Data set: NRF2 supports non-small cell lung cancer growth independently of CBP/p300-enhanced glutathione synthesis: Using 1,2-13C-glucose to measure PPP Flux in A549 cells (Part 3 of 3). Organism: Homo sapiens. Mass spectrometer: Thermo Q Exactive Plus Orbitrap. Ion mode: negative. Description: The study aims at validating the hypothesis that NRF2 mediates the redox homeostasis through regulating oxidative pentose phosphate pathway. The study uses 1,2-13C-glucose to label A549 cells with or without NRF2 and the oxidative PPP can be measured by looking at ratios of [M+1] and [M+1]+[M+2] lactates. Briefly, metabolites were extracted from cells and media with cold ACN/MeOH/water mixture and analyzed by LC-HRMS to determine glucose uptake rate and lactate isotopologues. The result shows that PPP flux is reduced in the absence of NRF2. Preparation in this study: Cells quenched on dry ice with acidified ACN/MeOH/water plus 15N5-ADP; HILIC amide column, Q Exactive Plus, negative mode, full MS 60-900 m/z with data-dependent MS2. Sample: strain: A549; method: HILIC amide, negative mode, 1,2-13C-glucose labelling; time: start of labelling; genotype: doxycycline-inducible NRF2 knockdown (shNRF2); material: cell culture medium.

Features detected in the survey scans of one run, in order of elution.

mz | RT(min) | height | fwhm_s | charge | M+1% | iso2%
151.039 | 1.05 | 8.9e5 | 3 | 1 | 8 | -
337.906 | 1.05 | 6.4e5 | 65 | - | - | -
248.846 | 1.05 | 5.4e5 | 6 | - | - | -
209.968 | 1.05 | 2.6e5 | 3 | - | - | -
119.946 | 1.05 | 1.8e5 | 8 | - | - | -
253.144 | 1.05 | 1.8e5 | 3 | - | - | -
190.883 | 1.05 | 1.5e5 | 20 | - | - | -
193.086 | 1.05 | 1.1e5 | 4 | - | - | -
456.031 | 1.05 | 9.2e4 | 3 | - | - | -
173.957 | 1.05 | 8.0e4 | 6 | - | - | -
298.956 | 1.05 | 8.0e4 | 2 | - | - | -
72.008 | 1.05 | 7.7e4 | 10 | - | - | -
137.939 | 1.05 | 7.5e4 | 2 | - | - | -
119.016 | 1.05 | 9.7e5 | 2 | - | - | -
82.953 | 1.05 | 3.6e5 | 3 | - | - | -
356.172 | 1.05 | 3.4e5 | 3 | 1 | 27 | -
311.223 | 1.05 | 2.3e5 | 3 | - | - | -
255.196 | 1.05 | 1.3e5 | 3 | - | - | -
301.213 | 1.05 | 1.2e5 | 3 | - | - | -
127.039 | 1.05 | 9.0e4 | 5 | - | - | -
146.024 | 1.06 | 1.2e5 | 7 | - | - | -
286.912 | 1.06 | 9.9e4 | 4 | - | - | -
180.033 | 1.06 | 6.9e4 | 2 | - | - | -
236.105 | 1.06 | 1.5e5 | 3 | - | - | -
257.176 | 1.06 | 1.4e5 | 4 | - | - | -
272.231 | 1.06 | 1.4e5 | 3 | - | - | -
221.154 | 1.06 | 1.2e5 | 3 | - | - | -
267.037 | 1.06 | 7.3e4 | 6 | - | - | -
463.291 | 1.06 | 7.2e4 | 3 | - | - | -
441.301 | 1.06 | 7.2e4 | 4 | - | - | -
383.176 | 1.06 | 2.8e5 | 3 | 1 | 19 | 61
180.102 | 1.06 | 2.3e5 | 3 | - | - | -
210.931 | 1.06 | 2.1e5 | 6 | - | - | -
241.181 | 1.06 | 1.5e5 | 5 | - | - | -
349.196 | 1.06 | 8.0e4 | 2 | - | - | -
256.961 | 1.06 | 6.8e4 | 5 | - | - | -
171.138 | 1.07 | 5.3e5 | 41 | 1 | 14 | -
128.009 | 1.07 | 7.7e4 | 4 | - | - | -
271.228 | 1.07 | 5.1e5 | 4 | - | - | -
208.934 | 1.07 | 4.9e5 | 6 | - | - | -
347.200 | 1.07 | 2.4e5 | 3 | - | - | -
195.905 | 1.07 | 1.7e5 | 6 | - | - | -
272.883 | 1.07 | 1.4e5 | 5 | - | - | -
173.003 | 1.07 | 1.3e5 | 7 | - | - | -
227.165 | 1.08 | 1.7e5 | 5 | - | - | -
267.160 | 1.08 | 1.5e5 | 3 | - | - | -
313.931 | 1.08 | 1.4e5 | 6 | - | - | -
171.873 | 1.08 | 1.0e5 | 8 | - | - | -
137.035 | 1.08 | 9.3e4 | 6 | - | - | -
112.039 | 1.08 | 9.2e4 | 7 | - | - | -
248.998 | 1.08 | 1.0e5 | 9 | - | - | -
164.034 | 1.08 | 7.9e4 | 5 | - | - | -
119.016 | 1.09 | 1.0e6 | 7 | - | - | -
446.172 | 1.09 | 1.6e5 | 3 | - | - | -
110.975 | 1.09 | 1.3e5 | 4 | - | - | -
116.933 | 1.09 | 2.4e5 | 25 | - | - | -
118.040 | 1.09 | 7.4e4 | 2 | - | - | -
370.916 | 1.09 | 6.8e4 | 13 | - | - | -
136.862 | 1.10 | 7.7e4 | 8 | - | - | -
277.145 | 1.10 | 7.5e4 | 5 | - | - | -
146.959 | 1.10 | 7.4e4 | 4 | - | - | -
147.962 | 1.10 | 7.0e4 | 8 | - | - | -
196.852 | 1.10 | 2.6e5 | 4 | - | - | -
182.045 | 1.10 | 1.8e5 | 2 | - | - | -
148.969 | 1.10 | 1.4e5 | 6 | - | - | -
383.881 | 1.11 | 6.0e5 | 17 | - | - | -
381.882 | 1.11 | 5.4e5 | 18 | - | - | -
194.855 | 1.11 | 2.9e5 | 4 | - | - | -
390.847 | 1.11 | 2.2e5 | 16 | - | - | -
63.991 | 1.11 | 1.5e5 | 6 | - | - | -
415.234 | 1.11 | 1.3e5 | 3 | - | - | -
606.851 | 1.11 | 1.1e5 | 3 | - | - | -
604.851 | 1.11 | 1.1e5 | 5 | - | - | -
221.082 | 1.11 | 1.0e5 | 4 | - | - | -
365.980 | 1.11 | 8.2e4 | 3 | - | - | -
132.899 | 1.11 | 7.9e4 | 4 | - | - | -
283.191 | 1.11 | 7.1e4 | 6 | - | - | -
262.989 | 1.11 | 6.7e4 | 6 | - | - | -
243.899 | 1.11 | 9.4e5 | 3 | - | - | -
223.872 | 1.11 | 3.5e5 | 3 | - | - | -
129.990 | 1.11 | 3.2e5 | 5 | - | - | -
162.913 | 1.11 | 2.0e5 | 2 | - | - | -
198.850 | 1.11 | 1.1e5 | 3 | - | - | -
229.919 | 1.11 | 9.6e4 | 2 | - | - | -
316.921 | 1.11 | 8.9e4 | 2 | - | - | -
197.852 | 1.11 | 8.7e4 | 4 | - | - | -
281.983 | 1.11 | 8.2e4 | 6 | - | - | -
250.892 | 1.11 | 8.2e4 | 2 | - | - | -
221.874 | 1.12 | 5.6e5 | 3 | - | - | -
136.891 | 1.12 | 3.6e5 | 5 | - | - | -
240.902 | 1.12 | 2.5e5 | 3 | - | - | -
200.129 | 1.12 | 1.7e5 | 2 | - | - | -
146.907 | 1.12 | 1.5e5 | 2 | - | - | -
562.874 | 1.12 | 1.2e5 | 4 | - | - | -
287.198 | 1.12 | 1.1e5 | 3 | - | - | -
62.984 | 1.12 | 8.0e4 | 5 | - | - | -
227.930 | 1.12 | 7.3e4 | 3 | - | - | -
417.873 | 1.12 | 7.0e4 | 2 | - | - | -
517.977 | 1.12 | 6.7e4 | 3 | - | - | -
259.166 | 1.12 | 6.0e5 | 2 | - | - | -
245.895 | 1.12 | 3.5e5 | 3 | - | - | -
560.876 | 1.12 | 2.7e5 | 5 | - | - | -
199.144 | 1.12 | 1.7e5 | 3 | - | - | -
115.919 | 1.12 | 1.6e5 | 3 | - | - | -
245.150 | 1.12 | 1.5e5 | 2 | - | - | -
162.939 | 1.12 | 1.5e5 | 4 | - | - | -
219.977 | 1.12 | 1.5e5 | 4 | - | - | -
169.086 | 1.12 | 1.4e5 | 6 | - | - | -
346.872 | 1.12 | 1.3e5 | 10 | - | - | -
378.250 | 1.12 | 1.1e5 | 2 | - | - | -
213.882 | 1.12 | 1.1e5 | 3 | - | - | -
159.886 | 1.12 | 9.4e4 | 3 | - | - | -
125.899 | 1.12 | 8.6e4 | 5 | - | - | -
150.055 | 1.12 | 8.2e4 | 2 | - | - | -
222.952 | 1.12 | 8.2e4 | 4 | - | - | -
314.995 | 1.12 | 7.6e4 | 8 | - | - | -
353.049 | 1.13 | 7.3e5 | 3 | 1 | 23 | -
231.943 | 1.13 | 1.7e5 | 3 | - | - | -
159.918 | 1.13 | 9.9e4 | 3 | - | - | -
277.111 | 1.13 | 7.9e4 | 2 | - | - | -
134.894 | 1.13 | 1.2e6 | 3 | - | - | -
213.149 | 1.13 | 1.8e5 | 7 | - | - | -
135.894 | 1.13 | 1.4e5 | 5 | - | - | -
295.078 | 1.13 | 9.3e4 | 3 | - | - | -
216.880 | 1.13 | 7.3e4 | 3 | - | - | -
315.254 | 1.14 | 6.5e5 | 3 | 1 | 22 | -
401.088 | 1.14 | 5.4e5 | 3 | 1 | 18 | -
248.956 | 1.14 | 3.3e5 | 84 | - | - | -
253.144 | 1.14 | 1.4e5 | 3 | - | - | -
260.170 | 1.14 | 7.6e4 | 2 | - | - | -
209.118 | 1.14 | 9.7e5 | 4 | 1 | 16 | -
458.010 | 1.14 | 3.3e5 | 2 | 1 | 39 | -
307.013 | 1.14 | 1.7e5 | 2 | - | - | -
464.083 | 1.14 | 1.6e5 | 2 | 1 | 34 | -
382.012 | 1.14 | 1.1e5 | 3 | - | - | -
313.239 | 1.14 | 9.8e4 | 9 | - | - | -
302.985 | 1.14 | 8.8e4 | 4 | - | - | -
239.032 | 1.14 | 8.1e4 | 3 | - | - | -
329.099 | 1.14 | 7.7e4 | 3 | - | - | -
243.196 | 1.14 | 7.6e4 | 4 | - | - | -
143.107 | 1.14 | 8.8e5 | 4 | 1 | 9 | -
226.006 | 1.14 | 2.7e5 | 2 | - | - | -
199.133 | 1.14 | 2.0e5 | 8 | - | - | -
143.990 | 1.14 | 1.9e5 | 7 | - | - | -
122.024 | 1.14 | 1.4e5 | 2 | - | - | -
306.014 | 1.15 | 1.0e6 | 2 | - | - | -
127.000 | 1.15 | 9.1e5 | 2 | - | - | -
132.867 | 1.15 | 2.7e5 | 11 | - | - | -
243.018 | 1.15 | 2.3e5 | 2 | - | - | -
242.007 | 1.15 | 2.2e5 | 2 | - | - | -
227.004 | 1.15 | 2.2e5 | 3 | - | - | -
278.995 | 1.15 | 1.5e5 | 3 | - | - | -
303.039 | 1.15 | 1.4e5 | 2 | - | - | -
387.254 | 1.15 | 1.3e5 | 3 | - | - | -
394.844 | 1.15 | 7.3e4 | 12 | - | - | -
323.961 | 1.15 | 6.8e4 | 10 | - | - | -
167.019 | 1.15 | 1.5e5 | 2 | - | - | -
171.831 | 1.15 | 1.3e5 | 3 | - | - | -
151.041 | 1.15 | 9.9e4 | 2 | - | - | -
280.992 | 1.15 | 7.8e4 | 3 | - | - | -
211.134 | 1.15 | 7.6e4 | 4 | - | - | -
221.118 | 1.15 | 7.6e4 | 3 | - | - | -
141.055 | 1.15 | 6.7e4 | 11 | - | - | -
169.833 | 1.16 | 2.1e5 | 11 | - | - | -
308.011 | 1.16 | 1.2e5 | 3 | - | - | -
129.055 | 1.16 | 1.1e6 | 4 | 1 | 6 | -
127.000 | 1.17 | 7.9e5 | 2 | - | - | -
151.042 | 1.17 | 2.3e5 | 2 | - | - | -
134.894 | 1.17 | 5.7e5 | 2 | - | - | -
248.994 | 1.17 | 1.6e5 | 13 | - | - | -
121.028 | 1.17 | 4.5e5 | 1 | - | - | -
90.018 | 1.17 | 1.2e5 | 5 | - | - | -
229.181 | 1.17 | 7.4e4 | 4 | - | - | -
135.970 | 1.18 | 9.6e5 | 2 | - | - | -
320.100 | 1.18 | 9.3e4 | 2 | - | - | -
116.971 | 1.18 | 8.9e4 | 2 | - | - | -
140.985 | 1.19 | 3.2e5 | 68 | - | - | -
137.009 | 1.19 | 7.1e4 | 7 | - | - | -
119.016 | 1.19 | 1.0e6 | 1 | - | - | -
117.927 | 1.19 | 5.4e5 | 3 | - | - | -
115.002 | 1.19 | 5.2e5 | 7 | - | - | -
187.046 | 1.19 | 1.3e5 | 6 | - | - | -
129.091 | 1.20 | 1.0e6 | 2 | - | - | -
248.846 | 1.20 | 5.3e5 | 5 | - | - | -
60.019 | 1.20 | 1.9e5 | 2 | - | - | -
305.082 | 1.20 | 1.9e5 | 4 | 1 | 27 | -
201.113 | 1.20 | 1.0e5 | 4 | - | - | -
133.991 | 1.20 | 1.7e5 | 3 | - | - | -
196.902 | 1.20 | 7.3e4 | 3 | - | - | -
164.985 | 1.20 | 6.7e4 | 2 | - | - | -
135.970 | 1.21 | 1.0e6 | 5 | - | - | -
95.951 | 1.21 | 2.3e5 | 3 | - | - | -
112.954 | 1.21 | 2.0e5 | 4 | - | - | -
166.061 | 1.21 | 8.3e4 | 3 | - | - | -
149.023 | 1.21 | 7.3e4 | 4 | - | - | -
267.090 | 1.21 | 7.1e5 | 67 | - | - | -
94.029 | 1.21 | 9.1e4 | 3 | - | - | -
237.950 | 1.21 | 6.9e4 | 3 | - | - | -
94.994 | 1.22 | 2.1e5 | 2 | - | - | -
270.208 | 1.22 | 1.5e5 | 1 | - | - | -
